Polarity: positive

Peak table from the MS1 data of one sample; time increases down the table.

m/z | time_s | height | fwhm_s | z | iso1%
216.952 | 121 | 3.7e3 | 2 | - | -
423.134 | 121 | 3.6e3 | 1 | - | -
275.983 | 121 | 3.4e3 | 1 | - | -
182.984 | 121 | 3.5e3 | 37 | - | -
112.005 | 121 | 3.2e3 | 118 | - | -
307.905 | 121 | 3.2e3 | 17 | - | -
153.040 | 122 | 5.2e3 | 2 | - | -
630.345 | 122 | 1.9e4 | 2 | 1 | 32
194.103 | 122 | 1.9e4 | 2 | 1 | 10
517.259 | 122 | 1.5e4 | 2 | 1 | 20
201.122 | 122 | 1.0e4 | 2 | - | -
285.152 | 122 | 1.0e4 | 2 | 3 | 37
279.092 | 122 | 7.4e3 | 33 | - | -
308.085 | 122 | 6.5e3 | 2 | - | -
306.672 | 122 | 4.6e3 | 2 | - | -
338.616 | 122 | 3.7e3 | 2 | - | -
325.644 | 122 | 3.6e3 | 1 | - | -
427.437 | 122 | 3.5e3 | 1 | - | -
465.169 | 122 | 3.1e3 | 2 | - | -
446.198 | 122 | 1.2e4 | 2 | 2 | 46
297.801 | 122 | 1.1e4 | 2 | - | -
352.195 | 122 | 5.4e3 | 2 | - | -
202.013 | 122 | 4.9e3 | 11 | - | -
218.974 | 122 | 4.7e3 | 9 | - | -
387.187 | 122 | 4.1e3 | 1 | - | -
283.127 | 122 | 4.1e3 | 3 | - | -
348.102 | 122 | 4.0e3 | 2 | - | -
407.685 | 123 | 3.5e3 | 2 | - | -
272.936 | 123 | 6.4e3 | 3 | - | -
311.124 | 123 | 7.8e3 | 2 | - | -
185.023 | 123 | 7.3e3 | 66 | - | -
187.098 | 123 | 5.4e3 | 1 | 2 | 30
273.058 | 123 | 5.3e3 | 1 | - | -
290.945 | 124 | 7.3e3 | 38 | - | -
154.990 | 124 | 6.2e3 | 83 | - | -
137.045 | 124 | 4.1e3 | 2 | - | -
358.696 | 124 | 1.9e4 | 2 | 2 | 39
502.248 | 124 | 4.5e3 | 2 | 1 | 27
377.667 | 124 | 3.9e3 | 2 | - | -
446.905 | 124 | 3.6e3 | 2 | 3 | 76
